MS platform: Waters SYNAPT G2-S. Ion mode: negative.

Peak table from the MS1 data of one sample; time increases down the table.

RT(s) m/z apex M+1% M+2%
125 159.032 9.9e2 - -
125 271.061 7.7e2 - -
125 177.056 5.0e2 - -
126 229.017 4.4e3 - -
126 165.055 3.7e3 - -
126 195.066 3.0e3 - -
126 387.128 2.7e3 31 -
126 256.976 2.2e3 - -
126 253.071 1.9e3 - -
126 324.057 1.8e3 - -
126 123.009 1.8e3 - -
126 289.001 1.6e3 - -
126 274.129 1.6e3 - -
126 209.045 8.7e2 - -
126 321.118 8.6e2 - -
126 526.990 7.5e2 - -
126 289.165 6.4e2 - -
126 289.056 6.0e2 - -
126 529.005 5.5e2 - -
127 415.085 2.3e3 - -
127 191.034 2.0e3 - -
127 332.080 1.4e3 - -
127 291.016 1.3e3 - -
127 258.134 1.1e3 - -
127 681.154 7.5e2 - -
127 565.152 7.2e2 - -
127 347.042 4.1e2 - -
128 598.080 4.4e3 - -
128 113.061 3.3e3 - -
128 383.097 2.7e3 - -
128 429.138 1.6e3 - -
128 131.071 9.8e2 - -
128 361.148 7.7e2 - -
128 200.092 7.7e2 - -
129 435.127 1.8e3 - -
129 214.108 1.7e3 - -
129 287.055 1.6e3 - -
129 369.082 1.5e3 - -
129 244.028 1.4e3 - -
129 523.178 1.1e3 - -
129 821.279 8.7e2 - -
129 216.124 8.2e2 - -
129 358.160 6.8e2 - -
130 405.210 3.7e3 - -
130 241.119 2.4e3 - -
130 447.090 2.1e3 - -
130 259.118 2.0e3 - -
130 315.017 1.9e3 - -
130 317.032 1.8e3 - -
130 100.004 1.6e3 - -
130 277.001 1.5e3 - -
130 493.096 1.3e3 - -
130 299.022 1.2e3 - -
130 215.091 1.2e3 - -
130 637.096 1.1e3 - -
130 669.196 8.8e2 - -
130 335.114 7.4e2 - -
130 257.102 6.3e2 - -
130 320.142 6.2e2 - -
130 363.127 5.9e2 - -
131 218.996 4.5e3 - -
131 457.179 4.3e3 - -
131 178.087 3.3e3 - -
131 661.175 3.2e3 - -
131 255.088 2.1e3 - -
131 274.005 2.0e3 - -
131 357.118 1.8e3 - -
131 274.986 1.4e3 - -
131 272.989 6.2e2 - -
131 373.146 4.4e2 - -
131 139.040 4.2e2 - -
132 159.066 4.6e3 - -
132 339.110 4.2e3 - -
132 709.101 3.9e3 - -
132 528.983 3.7e3 - -
132 230.103 3.7e3 - -
132 129.055 3.1e3 - -
132 594.144 2.8e3 - -
132 385.112 2.6e3 - -
132 282.967 1.5e3 - -
132 269.045 1.4e3 - -
132 626.075 1.2e3 - -
132 334.095 1.0e3 - -
132 243.123 6.9e2 - -
132 245.459 5.1e2 - -
134 377.143 4.2e3 37 -
134 279.000 3.8e3 - -
134 188.093 3.7e3 - -
134 307.084 3.4e3 - -
134 344.145 2.9e3 - -
134 563.135 2.5e3 - -
134 387.127 2.4e3 - -
134 326.134 2.4e3 - -
134 317.123 2.2e3 - -
134 116.035 1.9e3 - -
134 593.147 1.9e3 - -
134 137.061 1.6e3 - -
134 345.117 1.6e3 - -
134 320.116 1.5e3 - -
134 228.124 1.3e3 - -
134 345.153 1.0e3 - -
134 537.158 1.0e3 - -
134 371.096 9.3e2 - -
134 364.015 6.5e2 - -
134 581.146 5.5e2 - -
134 540.114 5.2e2 - -
134 285.133 5.2e2 - -
135 647.171 4.9e3 - -
135 327.107 3.9e3 - -
135 301.038 3.3e3 - -
135 340.092 3.0e3 - -
135 449.105 2.7e3 - -
135 403.158 2.2e3 - -
135 609.139 2.0e3 - -
135 302.033 1.4e3 - -
135 313.055 1.2e3 - -
135 157.014 4.9e2 - -
136 513.066 4.4e3 25 -
136 573.075 1.9e3 - -
136 257.048 1.9e3 - -
136 495.972 1.3e3 - -
136 279.101 1.1e3 - -
136 150.032 8.6e2 - -
136 311.073 4.6e2 - -
137 612.170 3.9e3 31 -
137 615.180 3.2e3 - -
137 462.964 2.2e3 - -
137 261.124 1.2e3 - -
137 124.041 1.2e3 - -
137 345.038 1.0e3 - -
137 239.056 9.1e2 - -
138 254.103 4.3e3 - -
138 445.075 3.2e3 - -
138 529.061 1.7e3 - -
138 216.981 1.5e3 - -
138 343.102 1.1e3 - -
138 375.083 8.1e2 - -
138 247.995 4.9e2 - -
138 300.053 4.1e2 - -
139 423.141 4.2e3 - -
139 318.100 2.9e3 - -
139 167.035 2.6e3 - -
139 378.157 2.1e3 26 -
139 248.095 1.9e3 - -
139 413.089 1.1e3 - -
139 227.129 9.8e2 - -
139 207.066 8.4e2 - -
139 212.395 7.4e2 - -
139 197.045 6.3e2 - -
139 271.060 4.9e2 - -
139 348.111 4.3e2 - -
140 417.173 3.2e3 29 -
140 614.183 1.5e3 - -
140 329.087 1.3e3 - -
140 362.126 6.6e2 - -
140 344.181 6.4e2 - -
141 376.141 3.3e3 - -
141 449.105 2.5e3 - -
141 405.210 2.4e3 - -
141 330.064 2.4e3 - -
141 549.251 1.7e3 - -
141 263.022 1.5e3 - -
141 397.111 1.5e3 - -
141 297.061 1.2e3 - -
141 211.061 1.2e3 - -
141 674.077 1.0e3 - -
141 364.046 8.6e2 - -
141 304.121 5.0e2 - -
141 441.174 3.4e2 - -
142 153.019 2.0e3 - -
142 593.076 1.8e3 - -
142 290.106 1.6e3 - -
142 285.039 1.6e3 - -
142 337.149 1.4e3 - -
142 375.164 1.1e3 - -
142 300.135 8.1e2 - -
142 369.114 6.6e2 - -
142 427.123 4.9e2 - -
143 216.124 4.0e3 - -
143 609.140 1.8e3 - -
143 352.142 1.6e3 - -
143 370.113 1.6e3 - -
143 331.136 1.5e3 - -
143 181.014 9.8e2 - -
143 229.017 7.6e2 - -
143 128.035 4.3e2 - -
145 353.032 3.6e3 25 -
145 389.178 2.3e3 - -
145 169.087 2.1e3 - -
145 162.023 1.8e3 - -
145 285.134 1.8e3 - -
145 351.127 1.4e3 - -
145 419.189 1.1e3 - -
145 365.179 1.1e3 - -
145 383.136 1.1e3 - -
145 313.165 8.1e2 - -
145 228.087 8.0e2 - -
145 209.082 6.9e2 - -
145 443.190 5.6e2 - -
145 274.986 3.5e2 - -
